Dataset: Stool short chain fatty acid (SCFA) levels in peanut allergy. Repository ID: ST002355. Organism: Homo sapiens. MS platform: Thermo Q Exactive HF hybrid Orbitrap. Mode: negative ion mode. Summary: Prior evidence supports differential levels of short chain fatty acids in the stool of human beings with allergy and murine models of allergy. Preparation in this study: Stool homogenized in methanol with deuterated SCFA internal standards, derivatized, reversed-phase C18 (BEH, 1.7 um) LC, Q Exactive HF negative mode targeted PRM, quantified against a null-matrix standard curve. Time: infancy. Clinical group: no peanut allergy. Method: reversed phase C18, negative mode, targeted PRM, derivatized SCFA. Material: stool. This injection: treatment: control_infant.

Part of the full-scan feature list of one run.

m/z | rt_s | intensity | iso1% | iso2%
194.9460 | 456 | 5.9e3 | - | -
172.9818 | 456 | 5.6e3 | - | -
171.0193 | 456 | 6.2e3 | - | -
367.0720 | 457 | 6.1e3 | - | -
153.9324 | 457 | 5.5e3 | - | -
204.9563 | 457 | 5.4e3 | - | -
242.8746 | 457 | 6.1e3 | - | -
171.8311 | 457 | 8.9e3 | - | -
269.0973 | 458 | 1.0e4 | - | -
257.8192 | 458 | 1.3e4 | - | -
187.8730 | 458 | 9.9e3 | - | -
213.0224 | 458 | 7.5e3 | - | -
200.9400 | 458 | 5.4e3 | - | -
266.0784 | 458 | 2.3e4 | - | -
174.9964 | 458 | 1.5e4 | - | -
235.9908 | 458 | 9.1e3 | - | -
302.8993 | 459 | 2.2e4 | - | -
174.0014 | 459 | 1.1e4 | - | -
324.9428 | 459 | 1.0e4 | - | -
184.8891 | 459 | 5.7e3 | - | -
462.8797 | 459 | 5.6e3 | - | -
267.8481 | 459 | 1.2e4 | - | -
236.0960 | 459 | 6.4e3 | - | -
240.0447 | 459 | 2.0e4 | - | -
180.9295 | 460 | 9.0e3 | - | -
352.1710 | 460 | 6.5e3 | - | -
235.8623 | 460 | 8.5e3 | - | -
239.9350 | 460 | 5.8e3 | - | -
182.9879 | 460 | 1.5e4 | - | -
228.9939 | 460 | 1.3e4 | - | -
468.8972 | 460 | 7.1e3 | - | -
241.1081 | 460 | 6.4e3 | - | -
169.8328 | 461 | 2.1e4 | - | -
162.0188 | 461 | 1.4e4 | - | -
190.0140 | 461 | 9.1e3 | - | -
163.0393 | 461 | 5.3e3 | - | -
168.9195 | 461 | 5.3e3 | - | -
314.0786 | 461 | 1.6e4 | - | -
173.1177 | 461 | 6.5e3 | - | -
170.8701 | 461 | 5.5e3 | - | -
301.9184 | 462 | 1.4e4 | - | -
341.0741 | 462 | 1.2e4 | - | -
236.9363 | 462 | 5.5e3 | - | -
278.0784 | 462 | 1.8e4 | - | -
192.0661 | 462 | 6.4e3 | - | -
321.9428 | 462 | 5.8e3 | - | -
238.0291 | 462 | 6.5e3 | - | -
294.0735 | 463 | 2.5e4 | - | -
370.8869 | 463 | 1.3e4 | - | -
289.0932 | 463 | 1.2e4 | - | -
340.0789 | 463 | 1.0e4 | - | -
235.8614 | 463 | 9.2e3 | - | -
359.1404 | 463 | 6.9e3 | - | -
330.0502 | 463 | 6.6e3 | - | -
267.8871 | 463 | 5.4e3 | - | -
184.8891 | 463 | 5.3e3 | - | -
174.9139 | 463 | 1.4e4 | - | -
357.0692 | 463 | 1.3e4 | - | -
261.8925 | 463 | 8.4e3 | - | -
488.8292 | 463 | 6.0e3 | - | -
460.1229 | 463 | 2.2e4 | - | -
308.9164 | 463 | 2.0e4 | - | -
283.1011 | 464 | 5.3e3 | - | -
189.1127 | 464 | 6.9e3 | - | -
202.9179 | 464 | 5.5e3 | - | -
299.0206 | 464 | 5.5e3 | - | -
244.8881 | 464 | 5.4e3 | - | -
367.0721 | 464 | 1.3e4 | - | -
165.8936 | 464 | 8.4e3 | - | -
242.8749 | 464 | 6.1e3 | - | -
367.9068 | 464 | 5.3e3 | - | -
171.8312 | 464 | 8.3e3 | - | -
189.8701 | 464 | 5.3e3 | - | -
345.9020 | 465 | 6.1e3 | - | -
362.9029 | 465 | 5.7e3 | - | -
297.0804 | 466 | 1.3e4 | - | -
365.8894 | 466 | 6.4e3 | - | -
217.1079 | 466 | 5.4e3 | - | -
163.8966 | 466 | 2.1e4 | - | -
160.9146 | 466 | 9.1e3 | - | -
283.0686 | 466 | 9.0e3 | - | -
235.9906 | 466 | 8.9e3 | - | -
287.0447 | 466 | 7.9e3 | - | -
180.9299 | 466 | 7.4e3 | - | -
223.0281 | 466 | 5.4e3 | - | -
266.0785 | 466 | 7.3e3 | - | -
235.8622 | 466 | 6.6e3 | - | -
292.8706 | 466 | 6.0e3 | - | -
222.0518 | 466 | 5.7e3 | - | -
297.1346 | 466 | 5.7e3 | - | -
205.0115 | 466 | 1.0e4 | - | -
311.1504 | 466 | 7.2e3 | - | -
256.0495 | 466 | 6.8e3 | - | -
171.8310 | 466 | 6.4e3 | - | -
156.0657 | 468 | 6.9e3 | - | -
365.8894 | 468 | 6.3e3 | - | -
155.0705 | 468 | 5.9e3 | - | -
255.0333 | 468 | 5.8e3 | - | -
201.0764 | 468 | 5.4e3 | - | -
174.9141 | 468 | 1.3e4 | - | -
193.0501 | 468 | 9.2e3 | - | -
171.8308 | 468 | 7.3e3 | - | -
389.8919 | 468 | 5.9e3 | - | -
241.1082 | 468 | 5.8e3 | - | -
172.8295 | 468 | 5.8e3 | - | -
329.8387 | 468 | 5.5e3 | - | -
235.8614 | 469 | 8.8e3 | - | -
333.9138 | 469 | 7.2e3 | - | -
185.9682 | 469 | 1.0e4 | - | -
257.1396 | 469 | 9.9e3 | - | -
272.0680 | 469 | 8.9e3 | - | -
309.1533 | 469 | 5.9e3 | - | -
171.1019 | 469 | 1.7e4 | - | -
314.8742 | 469 | 7.6e3 | - | -
166.9425 | 469 | 6.3e3 | - | -
190.0140 | 469 | 6.5e3 | - | -
369.8613 | 469 | 5.3e3 | - | -
168.9482 | 470 | 8.3e3 | - | -
279.0559 | 470 | 6.2e3 | - | -
222.9059 | 470 | 6.0e3 | - | -
242.8750 | 470 | 5.9e3 | - | -
369.0843 | 470 | 5.5e3 | - | -
329.1067 | 471 | 1.3e4 | - | -
347.0670 | 471 | 1.3e4 | - | -
338.1591 | 471 | 1.1e4 | - | -
320.9039 | 471 | 9.4e3 | - | -
282.9537 | 471 | 7.2e3 | - | -
320.0480 | 471 | 6.0e3 | - | -
320.0866 | 471 | 1.2e4 | - | -
370.1698 | 471 | 7.7e3 | - | -
385.9393 | 471 | 6.0e3 | - | -
365.1779 | 472 | 1.9e4 | - | -
315.0951 | 472 | 2.1e4 | - | -
348.9899 | 472 | 1.3e4 | - | -
301.1759 | 472 | 1.1e4 | - | -
350.9877 | 472 | 9.5e3 | - | -
171.8312 | 472 | 6.9e3 | - | -
172.8295 | 472 | 5.7e3 | - | -
163.0392 | 472 | 5.6e3 | - | -
202.9179 | 472 | 5.3e3 | - | -
246.8864 | 472 | 1.5e4 | - | -
426.1539 | 472 | 1.5e4 | - | -
429.1722 | 472 | 8.8e3 | - | -
288.0759 | 472 | 8.0e3 | - | -
489.1493 | 472 | 5.5e3 | - | -
235.9904 | 473 | 8.6e3 | - | -
155.0705 | 473 | 5.3e3 | - | -
341.1430 | 473 | 2.2e4 | - | -
213.1129 | 473 | 7.3e3 | - | -
190.0140 | 473 | 5.9e3 | - | -
180.9292 | 473 | 8.1e3 | - | -
339.1274 | 473 | 7.0e3 | - | -
365.8893 | 473 | 6.2e3 | - | -
190.9467 | 473 | 8.6e3 | - | -
261.8511 | 474 | 1.2e4 | - | -
358.1415 | 474 | 9.5e3 | - | -
187.0606 | 474 | 5.7e3 | - | -
296.1081 | 474 | 1.9e4 | - | -
298.1298 | 474 | 9.7e3 | - | -
468.8971 | 474 | 6.5e3 | - | -
395.1149 | 474 | 6.3e3 | - | -
250.1025 | 474 | 2.3e4 | - | -
313.0984 | 474 | 1.0e4 | - | -
309.1532 | 474 | 6.0e3 | - | -
200.1287 | 474 | 5.5e3 | - | -
231.0874 | 474 | 5.4e3 | - | -
345.9020 | 474 | 5.3e3 | - | -
171.8312 | 474 | 8.5e3 | - | -
286.0794 | 474 | 5.4e3 | - | -
223.0949 | 475 | 2.0e4 | - | -
273.0632 | 475 | 2.9e4 | - | -
174.9142 | 475 | 1.4e4 | - | -
291.0830 | 475 | 6.5e3 | - | -
358.8613 | 475 | 6.4e3 | - | -
202.1162 | 476 | 1.4e4 | - | -
283.0606 | 476 | 9.7e3 | - | -
310.0796 | 476 | 2.0e4 | - | -
325.9066 | 476 | 6.8e3 | - | -
171.8309 | 476 | 6.1e3 | - | -
162.9117 | 476 | 5.7e3 | - | -
216.9187 | 476 | 5.6e3 | - | -
168.0295 | 477 | 1.1e4 | - | -
341.1066 | 477 | 1.1e4 | - | -
325.1117 | 477 | 9.7e3 | - | -
223.0914 | 478 | 1.3e4 | - | -
175.9926 | 478 | 8.9e3 | - | -
308.8903 | 478 | 5.3e3 | - | -
277.0468 | 478 | 2.6e4 | - | -
283.1012 | 478 | 5.7e3 | - | -
389.8921 | 478 | 5.6e3 | - | -
184.0244 | 478 | 7.1e3 | - | -
207.0507 | 478 | 5.4e3 | - | -
291.2002 | 478 | 5.4e3 | - | -
469.2811 | 478 | 1.1e4 | - | -
171.8312 | 478 | 6.8e3 | - | -
173.9957 | 479 | 2.2e4 | - | -
242.0337 | 479 | 8.1e3 | - | -
206.0067 | 479 | 7.7e3 | - | -
229.0716 | 479 | 6.4e3 | - | -
266.1148 | 479 | 1.3e4 | - | -
242.8749 | 479 | 7.3e3 | - | -
309.1533 | 479 | 5.6e3 | - | -
209.9350 | 479 | 9.7e3 | - | -
377.9749 | 479 | 7.4e3 | - | -
325.1660 | 480 | 6.9e3 | - | -
356.8310 | 480 | 5.9e3 | - | -
344.1258 | 480 | 5.5e3 | - | -
299.0960 | 480 | 1.5e4 | - | -
413.9514 | 480 | 1.0e4 | - | -
171.8310 | 480 | 6.4e3 | - | -
411.9539 | 480 | 9.6e3 | - | -
392.0716 | 480 | 9.6e3 | - | -
424.0097 | 480 | 9.4e3 | - | -
375.9770 | 480 | 9.2e3 | - | -
371.1537 | 480 | 7.7e3 | - | -
346.0659 | 480 | 7.2e3 | - | -
351.9012 | 480 | 5.8e3 | - | -
235.9901 | 481 | 9.1e3 | - | -
219.8623 | 481 | 6.7e3 | - | -
185.0813 | 481 | 1.6e4 | - | -
190.0139 | 481 | 6.1e3 | - | -
288.9535 | 481 | 7.6e3 | - | -
184.8891 | 481 | 5.7e3 | - | -
188.8871 | 481 | 5.3e3 | - | -
368.8899 | 482 | 2.9e4 | - | -
323.0788 | 482 | 1.2e4 | - | -
342.9478 | 482 | 1.1e4 | - | -
235.8611 | 482 | 9.9e3 | - | -
299.1496 | 482 | 6.2e3 | - | -
266.9102 | 482 | 5.6e3 | - | -
180.9293 | 482 | 8.0e3 | - | -
189.9206 | 482 | 1.2e4 | - | -
411.1464 | 482 | 9.1e3 | - | -
259.9095 | 482 | 5.8e3 | - | -
159.9810 | 482 | 1.0e4 | - | -
160.9347 | 482 | 9.7e3 | - | -
363.0950 | 482 | 9.5e3 | - | -
219.9498 | 482 | 7.6e3 | - | -
360.1206 | 482 | 6.5e3 | - | -
316.8875 | 482 | 5.8e3 | - | -
229.1320 | 483 | 2.5e4 | - | -
377.8673 | 483 | 6.6e3 | - | -
327.1805 | 483 | 6.1e3 | - | -
273.1346 | 483 | 6.1e3 | - | -
390.8748 | 483 | 1.0e4 | - | -
333.8987 | 483 | 1.0e4 | - | -
393.1722 | 483 | 1.2e4 | - | -
174.9964 | 484 | 1.7e4 | - | -
264.0781 | 485 | 2.7e4 | - | -
362.9413 | 485 | 2.3e4 | - | -
263.1576 | 485 | 1.7e4 | - | -
330.8994 | 485 | 1.7e4 | - | -
443.8656 | 485 | 2.6e4 | - | -
305.0336 | 485 | 2.3e4 | - | -
307.0315 | 485 | 2.2e4 | - | -
343.1703 | 485 | 1.8e4 | - | -
333.0349 | 485 | 1.8e4 | - | -
341.1547 | 485 | 2.8e4 | - | -
325.0322 | 485 | 2.7e4 | - | -
357.1862 | 485 | 2.6e4 | - | -
263.0044 | 485 | 2.6e4 | - | -
196.9457 | 485 | 2.4e4 | - | -
288.9366 | 485 | 2.3e4 | - | -
159.1018 | 485 | 2.3e4 | - | -
361.9982 | 485 | 2.1e4 | - | -
400.9098 | 485 | 1.9e4 | - | -
152.0455 | 485 | 1.9e4 | - | -
459.1580 | 485 | 1.9e4 | - | -
363.1392 | 485 | 1.7e4 | - | -
319.0001 | 485 | 1.7e4 | - | -
211.1276 | 485 | 1.6e4 | - | -
361.0824 | 486 | 2.0e4 | - | -
201.9321 | 486 | 1.8e4 | - | -
436.0221 | 486 | 1.6e4 | - | -
260.0620 | 486 | 2.8e4 | - | -
155.8732 | 486 | 1.8e4 | - | -
351.9693 | 486 | 2.6e4 | - | -
218.9818 | 486 | 1.8e4 | - | -
198.9222 | 486 | 1.8e4 | - | -
174.9964 | 486 | 1.7e4 | - | -
188.9069 | 487 | 2.8e4 | - | -
311.9344 | 487 | 2.2e4 | - | -
181.9465 | 487 | 2.0e4 | - | -
341.1428 | 487 | 1.6e4 | - | -
164.9281 | 487 | 1.0e4 | - | -
241.8917 | 488 | 2.1e4 | - | -
370.8867 | 488 | 1.5e4 | - | -
261.8510 | 488 | 1.4e4 | - | -
166.0137 | 488 | 8.4e3 | - | -
285.0841 | 488 | 1.7e4 | - | -
151.0391 | 488 | 1.2e4 | - | -
154.0136 | 488 | 1.2e4 | - | -
241.8824 | 488 | 1.7e4 | - | -
201.9057 | 488 | 1.1e4 | - | -
245.1604 | 488 | 1.1e4 | - | -
195.0598 | 488 | 9.8e3 | - | -
325.9011 | 488 | 9.5e3 | - | -
341.1067 | 488 | 9.1e3 | - | -
187.9411 | 488 | 8.7e3 | - | -
365.1404 | 488 | 8.6e3 | - | -
159.9810 | 488 | 8.6e3 | - | -
209.9186 | 488 | 8.1e3 | - | -
223.9022 | 488 | 6.5e3 | - | -
229.1078 | 488 | 1.4e4 | - | -
167.8359 | 488 | 9.2e3 | - | -
248.8870 | 488 | 8.1e3 | - | -
259.0136 | 488 | 7.9e3 | - | -
309.8565 | 488 | 7.8e3 | - | -
189.9204 | 489 | 1.0e4 | - | -
371.1537 | 489 | 9.0e3 | - | -
292.9089 | 489 | 8.6e3 | - | -
432.8655 | 489 | 6.8e3 | - | -
207.0507 | 489 | 6.3e3 | - | -
312.9354 | 489 | 6.1e3 | - | -
205.8392 | 489 | 2.8e4 | - | -
207.8364 | 489 | 2.6e4 | - | -
349.9375 | 489 | 2.5e4 | - | -
271.9212 | 489 | 2.4e4 | - | -
217.8654 | 489 | 1.8e4 | - | -
199.8990 | 489 | 1.3e4 | - | -
209.8333 | 489 | 1.1e4 | - | -
222.9158 | 489 | 1.1e4 | - | -
182.8994 | 489 | 1.0e4 | - | -
297.9008 | 489 | 9.3e3 | - | -
298.8874 | 489 | 8.5e3 | - | -
320.9038 | 489 | 8.4e3 | - | -
165.0548 | 489 | 7.7e3 | - | -
199.9207 | 489 | 7.7e3 | - | -
196.9213 | 489 | 6.5e3 | - | -
226.9177 | 489 | 1.6e4 | - | -
180.9228 | 489 | 1.1e4 | - | -
235.9904 | 489 | 1.0e4 | - | -
399.9203 | 489 | 8.4e3 | - | -
294.9853 | 489 | 8.1e3 | - | -
292.1282 | 489 | 8.0e3 | - | -
325.8623 | 489 | 7.7e3 | - | -
255.8221 | 489 | 7.2e3 | - | -
224.9130 | 489 | 7.0e3 | - | -
317.8923 | 489 | 6.4e3 | - | -
222.9111 | 489 | 5.6e3 | - | -
176.8165 | 489 | 1.6e4 | - | -
163.8965 | 489 | 1.6e4 | - | -
168.0294 | 489 | 1.5e4 | - | -
339.2000 | 489 | 1.5e4 | - | -
316.0520 | 489 | 1.3e4 | - | -
309.8796 | 489 | 1.2e4 | - | -
324.0834 | 489 | 1.0e4 | - | -
197.9226 | 490 | 1.6e4 | - | -
228.9021 | 490 | 1.5e4 | - | -
395.9087 | 490 | 1.3e4 | - | -
282.9496 | 490 | 8.3e3 | - | -
179.0342 | 490 | 6.8e3 | - | -
309.1016 | 490 | 5.9e3 | - | -
169.0498 | 490 | 5.6e3 | - | -
329.1429 | 490 | 1.3e4 | - | -
387.1147 | 490 | 5.4e3 | - | -
265.1090 | 490 | 2.5e4 | - | -
361.8724 | 490 | 2.4e4 | - | -
154.9896 | 490 | 1.2e4 | - | -
290.0373 | 490 | 1.2e4 | - | -
343.8673 | 490 | 1.1e4 | - | -
190.8879 | 490 | 9.9e3 | - | -
200.1286 | 490 | 5.7e3 | - | -
401.9257 | 490 | 1.4e4 | - | -
185.9154 | 490 | 1.0e4 | - | -
301.9182 | 490 | 8.7e3 | - | -
218.9343 | 490 | 7.9e3 | - | -
379.1563 | 490 | 7.6e3 | - | -
190.9039 | 490 | 7.1e3 | - | -
277.8768 | 491 | 1.4e4 | - | -
377.9748 | 491 | 1.1e4 | - | -
162.9116 | 491 | 7.8e3 | - | -
313.1234 | 491 | 2.8e4 | - | -
248.9187 | 491 | 2.8e4 | - | -
257.9190 | 491 | 1.2e4 | - | -
357.1861 | 491 | 2.6e4 | - | -
316.1421 | 491 | 2.4e4 | - | -
176.9514 | 491 | 1.9e4 | - | -
309.1532 | 491 | 1.2e4 | - | -
289.1000 | 492 | 2.2e4 | - | -
307.0315 | 492 | 2.2e4 | - | -
325.0322 | 492 | 2.4e4 | - | -
400.0142 | 492 | 2.4e4 | - | -
294.9149 | 492 | 2.0e4 | - | -
225.5721 | 492 | 1.9e4 | - | -
330.8994 | 492 | 1.3e4 | - | -
339.0876 | 492 | 2.8e4 | - | -
396.8913 | 492 | 2.0e4 | - | -
263.0051 | 492 | 2.0e4 | - | -
263.1570 | 492 | 1.9e4 | - | -
333.0349 | 492 | 1.8e4 | - | -
174.9140 | 492 | 1.7e4 | - | -
368.0345 | 492 | 1.4e4 | - | -
199.9391 | 492 | 1.0e4 | - | -
351.9693 | 493 | 2.7e4 | - | -
395.0200 | 493 | 2.5e4 | - | -
401.0275 | 493 | 2.3e4 | - | -
246.9650 | 493 | 2.2e4 | - | -
361.9981 | 493 | 2.1e4 | - | -
241.0536 | 493 | 2.1e4 | - | -
